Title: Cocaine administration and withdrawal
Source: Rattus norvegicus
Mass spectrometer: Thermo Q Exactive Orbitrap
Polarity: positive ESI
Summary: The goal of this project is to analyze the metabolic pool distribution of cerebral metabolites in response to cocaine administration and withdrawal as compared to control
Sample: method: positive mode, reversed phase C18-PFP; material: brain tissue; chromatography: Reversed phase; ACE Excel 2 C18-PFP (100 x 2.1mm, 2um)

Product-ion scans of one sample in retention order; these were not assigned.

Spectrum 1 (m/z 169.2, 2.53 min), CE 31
strong (>30%): 151.1
medium (5-30%): 152.2

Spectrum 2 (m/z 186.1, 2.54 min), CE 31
strong (>30%): 110.1 167.1
medium (5-30%): 111.1 168.1
weak (<5%): 139.0 156.9 169.1

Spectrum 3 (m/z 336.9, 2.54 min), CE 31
strong (>30%): 291.2 295.2 319.2 320.1
medium (5-30%): 278.1 290.2 292.4 293.2 294.1 304.4 308.1 309.1 310.2 318.2

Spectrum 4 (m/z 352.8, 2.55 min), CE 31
strong (>30%): 294.1 311.2
medium (5-30%): 123.2 162.0 202.1 214.1 215.1 216.1 334.2 335.2
weak (<5%): 267.3 281.3 295.1 325.1

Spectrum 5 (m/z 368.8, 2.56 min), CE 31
strong (>30%): 185.1 309.2 341.1
medium (5-30%): 312.3 322.1 325.4 327.2 333.1 338.3 339.4 340.2 342.3 350.1 351.2

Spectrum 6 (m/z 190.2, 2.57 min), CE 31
strong (>30%): 172.0
medium (5-30%): 144.1 173.0 190.0

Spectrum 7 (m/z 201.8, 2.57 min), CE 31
strong (>30%): 143.1 159.1 183.1 184.1
medium (5-30%): 129.1 142.1 144.1 155.1 156.1 157.0 160.2 173.1 185.2
weak (<5%): 127.2

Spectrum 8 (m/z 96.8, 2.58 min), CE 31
strong (>30%): 68.1 69.2 79.2
medium (5-30%): 55.2 67.4

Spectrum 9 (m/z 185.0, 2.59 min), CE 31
strong (>30%): 110.1 167.1
medium (5-30%): 109.2 166.2
weak (<5%): 157.1

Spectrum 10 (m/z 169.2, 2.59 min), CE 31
strong (>30%): 151.1
medium (5-30%): 150.2

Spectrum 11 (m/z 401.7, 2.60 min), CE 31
strong (>30%): 315.2 341.3 342.4 343.3 356.2 373.0 381.9 383.2 385.2 392.1
medium (5-30%): 325.5 328.1 384.3 394.0

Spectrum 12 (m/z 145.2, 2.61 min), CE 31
strong (>30%): 85.1 127.0
medium (5-30%): 86.1 103.1
weak (<5%): 99.2
